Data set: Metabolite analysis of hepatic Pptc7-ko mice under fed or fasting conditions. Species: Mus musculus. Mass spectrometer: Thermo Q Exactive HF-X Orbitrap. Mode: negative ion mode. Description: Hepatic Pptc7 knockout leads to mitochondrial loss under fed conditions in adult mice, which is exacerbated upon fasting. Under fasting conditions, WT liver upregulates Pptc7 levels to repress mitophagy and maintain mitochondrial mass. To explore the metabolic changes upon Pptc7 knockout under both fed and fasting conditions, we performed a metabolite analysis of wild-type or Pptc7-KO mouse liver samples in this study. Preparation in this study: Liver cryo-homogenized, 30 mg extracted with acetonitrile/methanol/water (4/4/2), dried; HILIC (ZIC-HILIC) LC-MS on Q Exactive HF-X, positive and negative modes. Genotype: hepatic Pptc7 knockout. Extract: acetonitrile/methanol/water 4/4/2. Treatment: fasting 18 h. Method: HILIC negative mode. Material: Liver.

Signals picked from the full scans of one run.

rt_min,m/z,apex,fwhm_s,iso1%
7.51,283.1549,6.1e5,4,-
7.52,158.9382,9.7e5,7,-
7.53,834.5293,2.0e6,6,48
7.53,317.9763,1.3e6,10,-
7.53,225.1855,9.8e5,8,15
7.53,228.0088,6.1e5,9,-
7.54,299.0059,2.5e6,22,-
7.54,167.9309,1.2e6,31,-
7.54,143.0201,1.2e6,30,-
7.54,810.5295,1.2e6,8,52
7.54,197.9625,1.2e6,52,-
7.54,147.9620,6.3e5,32,-
7.56,806.4981,1.1e6,8,37
7.57,243.0619,2.9e6,6,13
7.57,227.2011,2.2e6,7,14
7.57,782.4977,6.2e5,7,35
7.58,142.0500,2.6e6,8,6
7.58,146.9074,1.4e6,29,-
7.58,216.1236,6.9e5,5,-
7.59,103.1080,8.5e5,4,-
7.59,140.9846,6.5e5,3,-
7.60,248.9729,1.5e6,59,-
7.60,120.0373,1.0e6,38,-
7.62,85.0033,1.8e6,17,-
7.62,102.9849,9.7e5,7,-
7.62,103.0948,8.2e5,3,-
7.62,148.9056,5.3e5,29,-
7.63,267.0460,2.0e6,11,13
7.63,277.0562,1.4e6,13,-
7.63,219.9780,1.4e6,13,-
7.63,343.0318,9.9e5,12,12
7.63,761.5815,8.3e5,7,37
7.63,294.0829,6.5e5,14,-
7.63,327.0546,6.2e5,12,-
7.63,103.2961,5.4e5,5,-
7.64,103.0935,8.0e5,3,-
7.64,160.9978,7.0e5,10,-
7.65,103.1058,4.2e6,4,8
7.67,73.0284,3.0e6,9,-
7.67,311.0722,1.9e6,6,-
7.67,264.0045,1.1e6,9,-
7.67,146.8496,8.6e5,7,-
7.68,207.0868,2.9e6,6,-
7.68,305.0552,2.8e6,7,-
7.68,245.0513,1.8e6,8,-
7.68,245.0429,1.5e6,6,-
7.68,349.0814,1.4e6,6,14
7.68,355.0983,1.3e6,6,-
7.68,431.0847,1.0e6,6,17
7.68,500.2780,6.5e5,3,-
7.68,102.7275,6.0e5,7,-
7.68,82.0288,5.8e5,51,-
7.69,289.0777,1.8e6,7,21
7.69,103.3504,7.5e5,3,-
7.69,277.0049,7.5e5,13,-
7.69,140.9860,5.2e5,10,-
7.70,261.0290,4.5e6,9,9
7.70,199.0273,1.7e6,10,-
7.70,201.0169,1.5e6,9,13
7.70,185.0301,1.3e6,9,11
7.70,387.0583,1.1e6,8,-
7.70,415.1072,1.1e6,7,31
7.70,333.1039,1.1e6,6,27
7.70,102.7827,8.5e5,8,-
7.70,437.1019,5.4e5,6,-
7.70,393.0754,5.3e5,8,-
7.71,128.0343,1.6e6,31,-
7.71,303.2327,1.4e6,3,22
7.71,295.0667,9.1e5,14,-
7.71,371.0808,7.3e5,10,28
7.71,174.9916,5.3e5,23,-
7.72,90.0266,7.8e5,2,-
7.72,189.0202,6.6e5,12,-
7.73,181.0498,3.1e6,3,11
7.74,105.0438,1.7e6,2,-
7.74,227.1284,1.2e6,5,14
7.75,484.3643,2.3e6,3,30
7.75,215.0531,1.8e6,6,10
7.76,82.9531,2.7e6,9,-
7.76,242.0779,2.1e6,6,14
7.76,285.0937,1.3e6,4,-
7.76,102.0187,1.1e6,24,-
7.76,157.8711,5.6e5,25,-
7.77,482.3484,1.8e6,3,27
7.78,99.0077,2.4e6,11,-
7.78,164.0569,8.1e5,7,-
7.79,458.3485,3.2e6,3,28
7.79,524.2781,1.8e6,3,36
7.79,283.0780,1.0e6,13,-
7.79,277.2170,8.8e5,4,25
7.79,305.0123,5.4e5,14,-
7.80,243.9676,2.9e6,5,11
7.80,280.0671,2.4e6,7,-
7.80,231.0356,2.0e6,8,13
7.80,262.9894,1.7e6,9,-
7.80,148.9902,1.6e6,7,9
7.80,261.0463,1.5e6,7,18
7.80,255.0185,1.4e6,16,-
7.80,185.0115,1.4e6,7,-
7.80,500.2781,1.1e6,4,34
